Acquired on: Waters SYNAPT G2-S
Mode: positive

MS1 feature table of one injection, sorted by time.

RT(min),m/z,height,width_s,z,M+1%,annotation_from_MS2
7.40,139.988,3.8e3,175,-,-,
7.48,416.315,6.5e4,16,-,-,
7.48,559.247,2.9e3,21,-,-,
7.53,237.149,3.5e3,33,-,-,
7.61,449.249,2.9e3,15,-,-,
7.87,732.415,4.1e3,16,2,72,
7.87,776.442,3.1e3,21,2,66,
7.94,688.390,4.4e3,20,-,-,
7.94,754.427,3.8e3,16,-,-,
8.08,307.187,4.6e3,15,-,-,
8.20,359.239,2.3e4,15,1,18,
8.34,593.337,2.0e4,17,3,92,
8.34,608.011,1.5e4,17,3,100,
8.34,622.686,1.1e4,17,3,94,
8.34,679.420,8.1e3,17,-,-,
8.34,638.030,5.3e3,20,-,-,
8.34,652.372,5.2e3,25,-,-,
8.34,591.683,4.5e3,17,-,-,
8.34,606.359,3.9e3,17,3,105,
8.34,628.346,2.9e3,20,-,-,
8.42,746.431,9.2e4,17,2,73,
8.42,768.444,8.9e4,17,2,77,
8.42,724.418,8.7e4,17,2,70,
8.42,702.405,8.0e4,17,2,75,
8.42,790.457,7.3e4,17,2,83,
8.42,680.392,7.1e4,17,2,69,
8.42,812.471,6.1e4,17,2,79,
8.42,834.484,4.0e4,17,2,87,
8.42,732.405,2.8e4,17,2,77,
8.42,754.418,2.8e4,17,2,72,
8.42,776.431,2.7e4,17,2,84,
8.42,563.984,2.7e4,22,3,90,
8.42,798.444,2.6e4,17,2,84,
8.42,710.392,2.6e4,17,2,74,
8.42,549.310,2.5e4,17,3,82,
8.42,578.660,2.3e4,17,3,92,
8.42,820.457,2.2e4,20,2,81,
8.42,688.379,2.1e4,17,2,68,
8.42,765.966,2.0e4,12,2,75,
8.42,743.953,1.9e4,17,2,79,
8.42,721.940,1.8e4,17,2,73,
8.42,227.200,1.8e4,17,-,-,
8.42,787.979,1.7e4,17,2,75,
8.42,534.634,1.7e4,22,3,88,
8.42,842.470,1.7e4,20,2,83,
8.42,699.927,1.5e4,17,2,79,
8.42,519.959,1.4e4,22,-,-,
8.42,809.992,1.4e4,12,2,86,
8.42,677.914,1.3e4,17,2,74,
8.42,757.453,1.1e4,12,2,85,
8.42,505.283,1.0e4,17,-,-,
8.42,713.427,1.0e4,17,-,-,
8.42,832.005,1.0e4,12,2,91,
8.42,735.440,1.0e4,17,-,-,
8.42,779.466,9.7e3,12,1,39,
8.42,691.414,9.5e3,17,2,70,
8.42,669.401,9.3e3,17,2,69,
8.42,801.478,7.0e3,20,-,-,
8.42,647.387,6.8e3,17,2,71,
8.42,569.309,6.8e3,17,3,75,
8.42,583.984,6.6e3,12,3,77,
8.42,658.412,6.3e3,17,-,-,
8.42,613.336,5.5e3,25,-,-,
8.42,758.411,5.5e3,17,2,73,
8.42,823.492,5.3e3,12,2,74,
8.42,577.342,5.2e3,12,-,-,
8.42,625.375,4.7e3,13,2,64,
8.42,636.399,4.7e3,24,-,-,
8.42,780.927,4.4e3,20,-,-,
8.42,714.387,4.3e3,17,2,64,
8.42,562.332,4.1e3,22,3,90,
8.42,554.634,3.8e3,17,3,99,
8.42,547.657,3.7e3,17,-,-,
8.42,599.328,3.6e3,17,-,-,
8.42,845.505,3.4e3,20,-,-,
8.42,743.427,3.2e3,20,-,-,
8.42,792.461,3.1e3,17,-,-,
8.48,658.379,5.3e4,17,2,65,
8.48,636.366,3.7e4,20,2,64,
8.48,614.353,2.3e4,20,2,57,
8.48,666.366,1.6e4,20,2,59,
8.48,592.341,1.4e4,17,2,54,
8.48,644.353,1.0e4,20,2,67,
8.48,655.901,9.4e3,17,2,59,
8.48,570.325,6.9e3,17,1,45,
8.48,622.341,6.6e3,13,2,64,
8.48,490.609,5.6e3,17,-,-,
8.48,633.887,5.4e3,17,2,68,
8.48,736.397,4.6e3,20,2,77,
8.48,611.876,3.9e3,13,-,-,
8.48,614.384,3.5e3,20,-,-,
8.48,548.319,3.4e3,25,-,-,
8.48,603.362,3.4e3,17,-,-,
8.48,600.327,3.1e3,17,-,-,
8.48,692.373,3.0e3,17,-,-,
8.62,365.135,5.3e4,12,-,-,
8.75,605.348,2.5e4,20,-,-,
8.75,335.124,1.5e4,13,-,-,
8.75,579.351,1.3e4,17,-,-,
8.75,793.470,1.1e4,22,1,49,
8.75,845.486,7.6e3,13,-,-,
8.75,351.099,7.0e3,17,-,-,
8.75,610.355,6.6e3,17,-,-,
8.75,813.005,6.2e3,29,-,-,
8.75,824.475,3.7e3,29,-,-,
8.75,615.345,3.7e3,29,-,-,
8.81,517.296,6.2e4,17,-,-,
8.81,705.418,4.9e4,20,1,33,
8.81,227.200,4.3e4,17,-,-,
8.81,683.405,3.5e4,12,-,-,
8.81,749.446,2.6e4,12,-,-,
8.81,702.941,2.5e4,24,-,-,
8.81,713.908,1.8e4,29,-,-,
8.81,680.927,1.6e4,12,-,-,
8.81,661.393,1.6e4,12,-,-,
8.81,691.393,1.4e4,17,1,44,
8.81,757.432,1.2e4,17,-,-,
8.81,522.302,1.1e4,13,-,-,
8.81,779.952,5.0e3,21,2,72,
8.81,669.383,4.9e3,20,1,42,
8.81,721.394,4.3e3,25,-,-,
8.81,429.244,4.1e3,21,-,-,
8.81,585.347,3.8e3,12,-,-,
8.90,617.363,2.0e4,21,-,-,
8.90,613.336,1.0e4,20,-,-,
8.90,639.377,9.2e3,17,-,-,
8.90,603.015,6.2e3,17,-,-,
8.90,625.356,5.8e3,17,-,-,
8.90,632.364,4.7e3,22,-,-,
8.90,791.476,4.2e3,17,1,49,
8.90,636.901,3.9e3,12,-,-,
8.90,647.370,3.7e3,21,-,-,
8.90,537.300,3.5e3,29,-,-,
8.96,760.448,3.6e4,17,2,81,
8.96,782.460,3.5e4,21,2,83,
8.96,738.434,3.5e4,17,2,80,
8.96,804.473,3.2e4,17,2,82,
8.96,826.487,2.3e4,20,1,45,
8.96,724.409,1.8e4,21,2,72,
8.96,848.499,1.7e4,13,1,53,
8.96,768.435,1.7e4,17,2,73,
8.96,790.447,1.6e4,17,1,55,
8.96,812.461,1.6e4,17,2,79,
8.96,573.333,1.3e4,22,3,69,
8.96,735.955,1.0e4,25,-,-,
8.96,558.654,9.8e3,13,3,67,
8.96,588.004,9.5e3,17,3,79,
8.96,835.480,7.3e3,17,-,-,
8.96,758.471,7.0e3,17,-,-,
8.96,543.979,6.2e3,13,3,74,
8.96,255.232,5.1e3,17,-,-,
8.96,831.475,4.6e3,25,-,-,
9.04,716.421,4.0e4,17,2,63,
9.04,727.457,3.9e4,16,-,-,
9.04,694.408,3.3e4,16,2,67,
9.04,672.396,2.7e4,16,2,62,
9.04,650.382,1.9e4,16,2,68,
9.04,746.423,1.9e4,29,2,64,
9.04,702.396,1.6e4,16,2,65,
9.04,680.382,1.2e4,16,-,-,
9.04,628.369,1.0e4,16,2,67,
9.04,658.370,9.1e3,16,2,55,
9.04,606.355,7.5e3,29,2,55,
9.04,714.445,6.7e3,17,-,-,
9.04,787.449,6.6e3,16,-,-,
9.04,772.488,5.7e3,16,-,-,
9.04,669.917,5.0e3,12,-,-,
9.04,636.355,5.0e3,24,1,43,
9.04,735.429,4.6e3,12,-,-,
9.04,823.484,4.5e3,32,-,-,
9.04,744.441,4.4e3,20,-,-,
9.04,692.432,4.4e3,16,-,-,
9.04,647.904,3.6e3,16,-,-,
9.04,584.344,3.6e3,12,2,61,
9.04,809.459,3.2e3,24,-,-,
9.04,834.470,3.0e3,37,-,-,
9.10,507.326,1.4e4,24,-,-,
9.10,713.416,2.9e3,37,-,-,
9.30,641.374,8.5e3,17,-,-,
9.30,620.365,3.1e3,20,-,-,
9.38,509.299,9.2e4,20,-,-,
9.38,341.266,5.1e4,17,-,-,
9.38,385.292,3.9e4,17,-,-,
9.38,297.240,3.5e4,22,1,14,
9.38,255.232,2.1e4,13,-,-,
9.38,429.318,2.1e4,17,-,-,
9.38,553.323,6.1e3,25,3,58,
9.38,597.349,5.7e3,17,1,49,
9.44,775.476,1.2e5,17,-,-,
9.44,626.697,4.2e3,13,3,91,
9.44,837.492,4.0e3,12,-,-,
9.52,774.461,3.6e4,16,2,74,
9.52,752.449,3.5e4,16,2,76,
9.52,796.475,3.4e4,16,2,77,
9.52,708.423,3.0e4,16,2,56,
9.52,730.436,2.7e4,16,2,85,
9.52,818.488,2.6e4,16,2,90,
9.52,782.449,2.1e4,24,2,87,
9.52,804.462,2.1e4,16,2,88,
9.52,760.436,2.1e4,16,2,87,
9.52,664.399,2.0e4,16,2,44,
9.52,840.501,2.0e4,12,2,91,
9.52,826.476,1.9e4,16,2,84,
9.52,738.422,1.7e4,16,2,76,
9.52,848.487,1.4e4,12,2,97,
9.52,793.995,1.1e4,12,-,-,
9.52,771.983,1.1e4,16,2,88,
9.52,727.957,8.4e3,16,2,78,
9.52,750.473,8.0e3,16,-,-,
9.52,838.023,7.6e3,12,-,-,
9.52,705.945,6.8e3,16,-,-,
9.52,582.672,6.3e3,17,3,95,
9.52,567.998,5.5e3,17,3,110,
9.52,834.462,5.5e3,12,-,-,
9.52,775.964,4.3e3,12,-,-,
9.52,746.409,4.1e3,16,-,-,
9.52,768.421,3.9e3,12,-,-,
9.52,827.977,3.9e3,12,-,-,
9.52,808.455,3.2e3,12,-,-,
9.52,573.322,2.9e3,12,3,68,
9.58,311.255,6.1e4,12,1,18,
9.58,355.281,1.9e4,17,1,23,
9.58,686.410,1.8e4,16,2,76,
9.58,716.410,1.7e4,16,2,72,
9.58,694.396,1.0e4,12,2,84,
9.58,642.383,8.9e3,12,2,67,
9.58,672.383,8.3e3,12,2,57,
9.58,256.263,6.1e3,25,-,-,
9.58,650.370,4.7e3,25,2,82,
9.58,724.396,4.2e3,12,-,-,
9.58,661.918,3.7e3,16,-,-,
9.58,327.229,3.6e3,20,-,-,
9.64,170.096,7.9e3,242,-,-,C12H12N+
9.64,487.358,7.6e3,12,-,-,
9.64,443.332,6.1e3,15,-,-,
9.64,399.307,4.5e3,32,-,-,
9.64,144.102,3.0e3,117,-,-,
9.78,250.177,2.9e3,12,-,-,
9.86,325.270,1.2e4,17,-,-,
9.86,369.296,4.0e3,20,-,-,
9.91,550.626,1.9e4,12,-,-,
9.91,283.263,5.3e3,20,-,-,
9.91,311.126,4.9e3,20,-,-,
9.91,577.341,4.3e3,17,-,-,
9.91,566.881,4.1e3,20,-,-,
9.99,845.510,3.4e3,12,-,-,
9.99,810.992,3.1e3,17,-,-,
10.05,173.079,7.5e3,245,-,-,
10.05,766.462,5.3e3,17,2,62,
10.05,788.476,4.5e3,17,-,-,
10.05,832.504,4.4e3,12,1,40,
10.05,840.491,4.0e3,12,-,-,
10.05,774.451,3.3e3,17,2,71,
10.05,744.952,3.2e3,17,-,-,
10.05,752.437,3.2e3,17,2,80,
10.11,722.437,4.1e3,25,2,74,
10.47,625.041,4.2e3,12,3,82,
10.47,639.382,3.0e3,12,-,-,
10.52,837.515,8.0e3,17,2,95,
10.52,845.501,7.9e3,12,2,98,
10.52,835.036,4.1e3,12,-,-,
10.58,815.502,8.0e3,12,2,98,
10.58,823.489,7.8e3,12,2,89,
10.58,793.489,7.3e3,15,2,81,
10.58,801.476,6.9e3,15,2,82,
10.58,813.024,4.7e3,15,-,-,
10.58,429.239,4.6e3,23,1,26,
10.66,393.297,6.2e3,13,-,-,
10.66,413.265,5.8e3,23,1,22,
10.66,771.476,5.1e3,15,2,97,
10.66,779.462,4.6e3,12,2,78,
10.66,757.450,4.3e3,16,-,-,
10.66,749.963,4.2e3,16,-,-,
10.66,215.125,3.6e3,237,-,-,
11.05,441.296,4.0e3,20,1,32,
11.05,457.271,3.4e3,23,1,29,
11.40,229.141,1.4e4,254,-,-,
11.60,684.200,3.8e3,20,1,67,
11.73,610.182,1.0e4,16,1,51,
11.87,124.087,1.0e4,233,-,-,
12.12,537.393,1.3e4,16,-,-,
12.33,217.105,6.1e3,241,-,-,
13.13,557.093,6.7e3,13,-,-,
13.19,102.128,4.0e3,17,-,-,
13.19,128.144,3.7e3,20,-,-,
13.27,371.163,4.5e3,20,-,-,
13.27,103.956,3.5e3,172,-,-,
13.33,230.141,6.5e3,20,-,-,
13.33,194.117,3.8e3,20,-,-,
13.52,133.929,4.7e3,16,-,-,
13.66,141.959,4.1e3,44,-,-,
13.74,113.964,2.1e4,44,1,3,
13.79,142.967,3.0e3,39,1,19,
13.85,137.988,1.7e4,43,1,7,
